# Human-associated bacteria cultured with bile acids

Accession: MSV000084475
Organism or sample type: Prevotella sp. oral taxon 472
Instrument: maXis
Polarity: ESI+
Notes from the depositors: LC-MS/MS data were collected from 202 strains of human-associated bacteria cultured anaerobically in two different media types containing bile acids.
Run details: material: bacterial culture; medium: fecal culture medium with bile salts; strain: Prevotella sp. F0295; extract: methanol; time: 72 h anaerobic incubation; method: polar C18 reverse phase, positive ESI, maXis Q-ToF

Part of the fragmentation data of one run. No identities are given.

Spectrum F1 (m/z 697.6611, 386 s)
m/z (Th);int
90.9770;29.8
128.9548;8.9
158.9650;22.3
174.9541;7.0
184.0742;36.3
200.9529;7.7
226.9523;32.4
352.9100;7.3
360.3220;100.0
361.3242;33.7

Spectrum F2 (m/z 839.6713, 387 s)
m/z (Th);int
184.0771;71.6
226.9528;35.9
419.1846;73.6
420.1806;27.7
421.2336;100.0
656.5960;74.3
657.6014;52.1
780.5856;88.8
781.5997;43.1
839.6589;64.8

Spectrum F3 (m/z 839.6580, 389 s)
m/z (Th);int
184.0720;87.7
226.9557;37.9
362.9229;23.5
656.5920;86.0
657.5982;43.4
658.6068;23.2
779.6019;22.0
780.5837;100.0
781.5872;75.3
839.6557;50.9

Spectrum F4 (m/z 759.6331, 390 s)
m/z (Th);int
184.0742;100.0
184.8012;3.6
216.9171;5.2
226.9513;16.2
248.8872;3.9
321.1386;3.5
421.1894;3.6
431.2909;4.3
552.5178;3.9
698.4822;3.7

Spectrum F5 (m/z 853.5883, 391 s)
m/z (Th);int
86.0971;23.0
184.0783;53.8
200.9542;25.5
292.3003;21.0
437.1953;40.4
441.3007;100.0
670.5998;20.7
671.6192;23.0
794.6055;32.8
853.5986;68.7

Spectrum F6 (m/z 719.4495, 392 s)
m/z (Th);int
184.0730;100.0
200.9516;8.9
242.9478;10.5
294.8625;9.8
301.1453;33.3
302.1486;11.1
310.9258;23.1
441.2950;47.9
442.3017;8.7
443.3075;9.2

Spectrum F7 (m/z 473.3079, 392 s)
m/z (Th);int
200.8624;7.3
200.9512;23.0
217.1904;7.5
222.1556;8.4
284.8127;6.7
339.1569;6.7
363.1568;9.2
444.2496;8.6
470.4475;8.4
473.3068;100.0

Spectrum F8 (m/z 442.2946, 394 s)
m/z (Th);int
125.0926;39.1
129.0704;44.5
147.0081;42.7
155.0654;32.7
183.1216;40.9
184.8896;41.8
193.0108;38.2
281.1900;47.3
439.3904;44.5
442.2944;100.0

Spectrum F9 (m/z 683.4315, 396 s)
m/z (Th);int
86.0970;16.1
200.9547;8.4
215.0432;8.6
226.0400;8.4
345.2366;8.8
441.2955;11.8
499.1607;13.6
506.7856;11.8
680.4220;9.2
683.4351;100.0

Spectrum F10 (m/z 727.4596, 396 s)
m/z (Th);int
86.0963;21.5
172.1000;13.8
184.0732;100.0
309.1614;14.4
320.8612;31.5
441.2968;14.6
542.4956;29.3
543.5012;14.4
666.4937;35.4
727.4520;95.6

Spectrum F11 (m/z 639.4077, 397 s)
m/z (Th);int
226.9530;11.7
227.8526;7.6
271.1207;6.8
283.2657;20.8
299.2737;6.2
303.1387;7.4
311.2834;6.6
439.1970;7.6
441.2889;7.4
639.4065;100.0

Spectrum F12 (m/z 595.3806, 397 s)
m/z (Th);int
103.0758;8.9
184.8901;18.9
200.9523;14.0
230.1401;7.9
252.8692;8.2
312.3201;12.6
320.8626;9.3
533.3178;8.1
592.0244;10.2
595.3835;100.0
